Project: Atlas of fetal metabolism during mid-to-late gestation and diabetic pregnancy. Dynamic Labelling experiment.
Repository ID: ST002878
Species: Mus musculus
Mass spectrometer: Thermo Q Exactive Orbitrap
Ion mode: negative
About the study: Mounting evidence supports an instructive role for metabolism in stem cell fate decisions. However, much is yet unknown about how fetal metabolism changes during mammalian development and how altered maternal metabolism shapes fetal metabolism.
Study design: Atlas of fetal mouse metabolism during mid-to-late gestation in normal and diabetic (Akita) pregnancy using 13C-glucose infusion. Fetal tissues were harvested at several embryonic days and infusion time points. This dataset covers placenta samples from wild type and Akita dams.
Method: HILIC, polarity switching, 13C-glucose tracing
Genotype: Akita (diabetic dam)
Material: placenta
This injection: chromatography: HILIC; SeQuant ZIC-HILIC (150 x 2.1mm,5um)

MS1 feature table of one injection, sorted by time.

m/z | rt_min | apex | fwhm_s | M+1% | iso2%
137.0229 | 2.01 | 8.9e4 | 10 | - | -
170.0808 | 2.01 | 6.4e4 | 40 | - | -
185.0805 | 2.01 | 5.2e4 | 21 | - | -
271.2270 | 2.01 | 4.9e4 | 16 | - | -
111.0437 | 2.01 | 3.3e4 | 23 | - | -
185.1169 | 2.06 | 1.6e5 | 13 | - | -
74.0233 | 2.06 | 1.6e5 | 13 | - | -
152.0702 | 2.06 | 1.1e5 | 13 | - | -
128.0338 | 2.06 | 9.5e4 | 10 | - | -
123.0549 | 2.06 | 7.4e4 | 43 | - | -
187.0963 | 2.06 | 7.1e4 | 36 | - | -
227.1276 | 2.06 | 6.9e4 | 33 | - | -
140.0702 | 2.06 | 6.7e4 | 46 | - | -
347.2216 | 2.06 | 6.5e4 | 16 | - | -
125.0957 | 2.06 | 6.0e4 | 18 | - | -
199.0601 | 2.06 | 5.7e4 | 13 | - | -
159.0650 | 2.06 | 5.1e4 | 30 | - | -
226.1072 | 2.06 | 4.6e4 | 16 | - | -
127.0387 | 2.06 | 3.0e4 | 20 | - | -
187.0601 | 2.06 | 3.0e4 | 33 | - | -
173.0443 | 2.06 | 2.9e4 | 30 | - | -
99.0073 | 2.06 | 2.8e4 | 10 | - | -
113.0230 | 2.06 | 2.8e4 | 13 | - | -
215.1025 | 2.06 | 2.7e4 | 16 | - | -
180.9248 | 2.12 | 2.8e4 | 20 | - | -
334.8950 | 2.17 | 1.9e5 | 43 | - | -
188.9380 | 2.17 | 1.8e5 | 102 | - | -
172.9565 | 2.17 | 1.6e5 | 82 | - | -
400.8663 | 2.17 | 1.5e5 | 39 | - | -
154.9459 | 2.17 | 1.3e5 | 85 | - | -
294.9025 | 2.17 | 1.2e5 | 53 | - | -
277.9237 | 2.17 | 9.2e4 | 53 | - | -
206.9487 | 2.17 | 7.0e4 | 76 | - | -
309.1116 | 2.17 | 6.3e4 | 10 | - | -
246.8970 | 2.17 | 5.7e4 | 20 | - | -
253.1295 | 2.17 | 4.2e4 | 23 | - | -
99.9243 | 2.17 | 3.0e4 | 91 | - | -
321.0103 | 2.17 | 2.9e4 | 53 | - | -
483.9452 | 2.17 | 2.7e4 | 36 | - | -
118.0495 | 2.17 | 1.8e4 | 60 | - | -
225.1595 | 2.17 | 1.3e4 | 13 | - | -
97.0280 | 2.17 | 1.2e4 | 69 | - | -
253.9261 | 2.17 | 1.2e4 | 36 | - | -
272.0178 | 2.22 | 1.8e4 | 50 | - | -
168.0567 | 2.22 | 1.6e4 | 66 | - | -
241.0716 | 2.22 | 1.4e4 | 36 | - | -
183.0653 | 2.22 | 1.3e4 | 17 | - | -
125.0230 | 2.22 | 1.3e4 | 63 | - | -
154.9582 | 2.22 | 1.0e4 | 20 | - | -
217.0164 | 2.28 | 5.9e4 | 13 | - | -
109.0280 | 2.28 | 4.8e4 | 13 | - | -
231.0764 | 2.28 | 3.2e4 | 33 | - | -
74.9894 | 2.28 | 2.3e4 | 26 | - | -
456.8328 | 2.28 | 2.2e4 | 75 | - | -
134.9716 | 2.28 | 1.7e4 | 69 | - | -
72.0077 | 2.28 | 1.3e4 | 63 | - | -
174.9534 | 2.28 | 1.2e4 | 60 | - | -
166.0589 | 2.28 | 1.2e4 | 33 | - | -
124.0059 | 2.28 | 1.0e4 | 30 | - | -
359.8902 | 2.28 | 9.4e3 | 36 | - | -
312.0101 | 2.34 | 5.5e4 | 60 | - | -
197.0217 | 2.34 | 2.6e4 | 23 | - | -
93.0000 | 2.34 | 1.0e4 | 13 | - | -
108.0553 | 2.34 | 9.9e3 | 20 | - | -
299.2581 | 2.34 | 9.7e3 | 56 | - | -
202.0497 | 2.39 | 8.6e4 | 17 | - | -
237.9311 | 2.39 | 5.7e4 | 66 | - | -
171.9589 | 2.39 | 4.6e4 | 79 | - | -
177.0213 | 2.39 | 4.5e4 | 26 | - | -
286.9242 | 2.39 | 2.5e4 | 50 | - | -
325.1063 | 2.39 | 1.6e4 | 50 | - | -
180.9593 | 2.39 | 1.5e4 | 39 | - | -
291.9101 | 2.39 | 1.2e4 | 50 | - | -
112.0502 | 2.39 | 1.2e4 | 69 | - | -
269.9281 | 2.39 | 9.2e3 | 40 | - | -
192.0323 | 2.39 | 9.1e3 | 17 | - | -
135.0549 | 2.39 | 8.7e3 | 26 | - | -
114.9348 | 2.45 | 6.1e4 | 40 | - | -
123.9006 | 2.45 | 4.0e4 | 193 | - | -
116.9330 | 2.45 | 2.4e4 | 37 | - | -
125.8988 | 2.45 | 1.5e4 | 23 | - | -
130.9297 | 2.45 | 1.4e4 | 59 | - | -
148.0390 | 2.45 | 1.2e4 | 16 | - | -
302.0587 | 2.45 | 1.1e4 | 50 | - | -
337.2010 | 2.45 | 1.0e4 | 17 | - | -
360.8866 | 2.50 | 1.6e4 | 53 | - | -
241.0820 | 2.56 | 6.8e4 | 27 | - | -
260.9280 | 2.56 | 1.9e4 | 69 | - | -
169.0162 | 2.56 | 1.8e4 | 13 | - | -
120.9950 | 2.56 | 1.2e4 | 66 | - | -
260.1284 | 2.56 | 1.2e4 | 56 | - | -
120.0440 | 2.56 | 8.5e3 | 20 | - | -
164.9850 | 2.61 | 2.4e4 | 13 | - | -
133.9902 | 2.61 | 1.7e4 | 16 | - | -
198.0396 | 2.61 | 1.7e4 | 30 | - | -
282.9097 | 2.61 | 1.6e4 | 56 | - | -
298.9126 | 2.61 | 1.3e4 | 56 | - | -
263.0639 | 2.61 | 1.2e4 | 16 | - | -
154.0610 | 2.61 | 1.2e4 | 63 | - | -
197.9566 | 2.61 | 1.1e4 | 66 | - | -
